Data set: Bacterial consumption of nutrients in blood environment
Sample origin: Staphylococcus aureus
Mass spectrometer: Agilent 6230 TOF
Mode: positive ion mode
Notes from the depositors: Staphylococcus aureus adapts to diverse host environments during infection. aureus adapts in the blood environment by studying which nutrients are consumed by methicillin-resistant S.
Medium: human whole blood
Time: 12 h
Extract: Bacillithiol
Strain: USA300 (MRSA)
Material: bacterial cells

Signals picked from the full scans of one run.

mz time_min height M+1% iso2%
321.099 2.24 1.1e4 - -
458.075 2.24 1.1e4 - -
342.336 2.24 1.0e4 - -
447.348 2.24 9.1e3 - -
321.165 2.24 8.7e3 - -
229.088 2.24 8.0e3 - -
515.414 2.24 8.0e3 - -
249.109 2.24 7.9e3 - -
153.103 2.26 5.1e4 11 -
305.172 2.26 2.0e4 - -
397.226 2.26 1.4e4 - -
429.329 2.26 1.2e4 - -
235.144 2.28 9.7e3 - -
236.120 2.29 2.6e4 - -
599.405 2.29 1.3e4 - -
474.380 2.31 2.1e4 - -
249.047 2.31 1.2e4 - -
187.227 2.31 8.3e3 - -
419.058 2.33 1.7e4 - -
219.102 2.33 1.3e4 - -
372.257 2.33 1.2e4 - -
434.255 2.33 9.6e3 - -
295.070 2.34 5.1e4 18 -
482.277 2.34 2.4e4 33 -
520.385 2.34 1.9e4 - -
522.370 2.34 1.2e4 - -
452.389 2.34 9.1e3 - -
296.135 2.34 9.0e3 - -
311.045 2.36 1.8e4 - -
595.350 2.36 8.2e3 - -
261.135 2.38 3.9e4 - -
175.004 2.38 3.0e4 - -
702.538 2.38 9.4e3 - -
381.086 2.39 4.4e4 15 -
257.115 2.41 2.7e4 - -
780.589 2.41 1.3e4 - -
262.064 2.43 4.2e4 - -
399.303 2.43 2.7e4 - -
358.141 2.44 2.1e4 - -
123.081 2.44 1.8e4 - -
55.051 2.44 1.1e4 - -
411.057 2.44 1.1e4 - -
308.103 2.44 1.0e4 - -
229.100 2.44 8.8e3 - -
470.111 2.44 8.6e3 - -
173.059 2.46 3.4e4 - -
169.098 2.46 2.2e4 - -
154.028 2.46 1.9e4 - -
299.059 2.46 1.4e4 - -
298.063 2.46 1.3e4 - -
512.099 2.46 1.2e4 - -
459.331 2.46 1.1e4 - -
323.066 2.46 1.0e4 - -
400.129 2.46 8.9e3 - -
348.149 2.46 8.7e3 - -
186.074 2.48 5.2e4 - -
412.049 2.48 2.6e4 - -
466.337 2.48 8.8e3 - -
172.056 2.48 8.3e3 - -
249.110 2.48 7.9e3 - -
365.170 2.49 2.0e4 - -
472.114 2.49 1.9e4 - -
145.098 2.49 1.7e4 - -
377.330 2.49 1.4e4 - -
474.108 2.49 1.1e4 - -
144.117 2.49 9.8e3 - -
353.990 2.49 9.7e3 - -
597.147 2.49 9.4e3 - -
414.039 2.49 9.1e3 - -
265.031 2.49 8.1e3 - -
224.002 2.51 4.8e4 - -
501.070 2.51 4.4e4 - -
626.084 2.51 2.7e4 - -
349.147 2.51 2.5e4 - -
523.053 2.51 2.0e4 - -
398.039 2.51 1.7e4 - -
225.097 2.51 1.5e4 - -
751.098 2.51 1.5e4 - -
474.033 2.51 1.5e4 - -
636.084 2.51 1.4e4 - -
368.045 2.51 1.3e4 - -
280.156 2.51 1.2e4 - -
503.068 2.51 1.2e4 - -
761.097 2.51 1.1e4 - -
599.048 2.51 1.0e4 - -
292.069 2.51 1.0e4 - -
746.046 2.51 9.9e3 - -
208.085 2.51 9.6e3 - -
628.081 2.51 9.0e3 - -
775.077 2.51 9.0e3 - -
245.112 2.51 8.7e3 - -
169.048 2.51 8.2e3 - -
773.081 2.53 2.6e4 - -
185.093 2.54 4.1e4 - -
116.115 2.54 4.0e4 - -
262.183 2.54 2.6e4 - -
462.216 2.54 1.2e4 - -
161.134 2.54 1.2e4 - -
620.092 2.54 1.0e4 - -
511.070 2.56 2.0e4 - -
149.114 2.56 1.8e4 - -
70.065 2.56 1.1e4 - -
159.108 2.56 1.0e4 - -
273.024 2.56 9.3e3 - -
651.148 2.56 8.7e3 - -
371.001 2.56 8.1e3 - -
369.355 2.58 4.2e4 - -
199.182 2.58 3.5e4 - -
386.056 2.58 3.4e4 - -
181.043 2.59 3.0e4 - -
103.090 2.59 2.8e4 - -
279.163 2.59 2.4e4 - -
218.157 2.59 2.3e4 - -
280.266 2.59 1.6e4 - -
144.120 2.59 1.1e4 - -
447.348 2.59 1.1e4 - -
305.168 2.61 3.7e4 - -
162.144 2.61 2.6e4 - -
531.395 2.61 2.0e4 - -
284.298 2.61 1.9e4 - -
256.267 2.61 1.9e4 - -
85.080 2.61 1.8e4 - -
187.046 2.61 1.7e4 - -
322.191 2.61 1.6e4 - -
177.148 2.61 1.6e4 - -
408.034 2.61 1.5e4 - -
460.332 2.61 1.4e4 - -
300.208 2.61 1.3e4 - -
270.109 2.61 1.2e4 - -
297.291 2.61 1.2e4 - -
235.148 2.61 1.1e4 - -
259.187 2.61 8.8e3 - -
325.325 2.61 8.6e3 - -
181.108 2.61 8.3e3 - -
413.326 2.61 8.3e3 - -
273.174 2.61 8.3e3 - -
114.091 2.63 3.7e4 - -
107.105 2.63 3.5e4 - -
131.107 2.63 3.0e4 - -
194.052 2.63 2.9e4 - -
216.198 2.63 2.4e4 - -
391.290 2.63 2.2e4 - -
663.457 2.63 1.9e4 - -
139.117 2.63 1.9e4 - -
352.119 2.63 1.4e4 - -
342.335 2.63 1.4e4 - -
266.074 2.63 1.2e4 - -
459.332 2.63 1.2e4 - -
148.129 2.64 4.5e4 - -
83.060 2.64 3.6e4 - -
243.030 2.64 3.4e4 - -
301.074 2.64 2.9e4 - -
173.125 2.64 1.6e4 - -
206.139 2.64 1.6e4 - -
263.063 2.64 1.5e4 - -
286.080 2.64 1.3e4 - -
93.090 2.64 1.2e4 - -
714.144 2.64 1.1e4 - -
179.159 2.64 8.9e3 - -
73.066 2.66 3.6e4 - -
228.201 2.66 3.0e4 - -
226.122 2.66 2.9e4 - -
283.286 2.66 2.9e4 - -
200.096 2.66 2.8e4 - -
135.107 2.66 1.8e4 - -
277.095 2.66 1.7e4 - -
226.182 2.66 1.6e4 - -
515.417 2.66 1.4e4 42 -
159.157 2.66 1.4e4 - -
152.070 2.66 1.2e4 - -
295.215 2.66 9.2e3 - -
496.307 2.68 1.7e4 36 -
319.241 2.68 1.1e4 - -
280.160 2.68 1.0e4 - -
120.047 2.69 1.4e4 - -
71.051 2.69 8.7e3 - -
123.075 2.71 2.0e4 - -
466.340 2.73 1.1e4 - -
483.300 2.73 8.0e3 - -
213.121 2.74 1.6e4 - -
300.268 2.74 7.9e3 - -
523.053 2.76 2.8e4 - -
292.069 2.76 1.2e4 - -
636.083 2.76 1.2e4 - -
761.096 2.76 1.1e4 - -
172.065 2.76 1.0e4 - -
626.083 2.78 4.7e4 19 26
773.080 2.78 4.6e4 21 31
751.096 2.78 2.7e4 - -
876.117 2.78 1.7e4 - -
474.062 2.78 1.6e4 - -
746.048 2.78 1.6e4 - -
225.100 2.78 1.6e4 - -
620.090 2.78 1.5e4 - -
599.055 2.78 1.3e4 - -
1023.106 2.78 1.1e4 - -
452.387 2.78 1.1e4 - -
745.102 2.78 1.0e4 - -
208.083 2.78 9.7e3 - -
434.256 2.78 9.3e3 - -
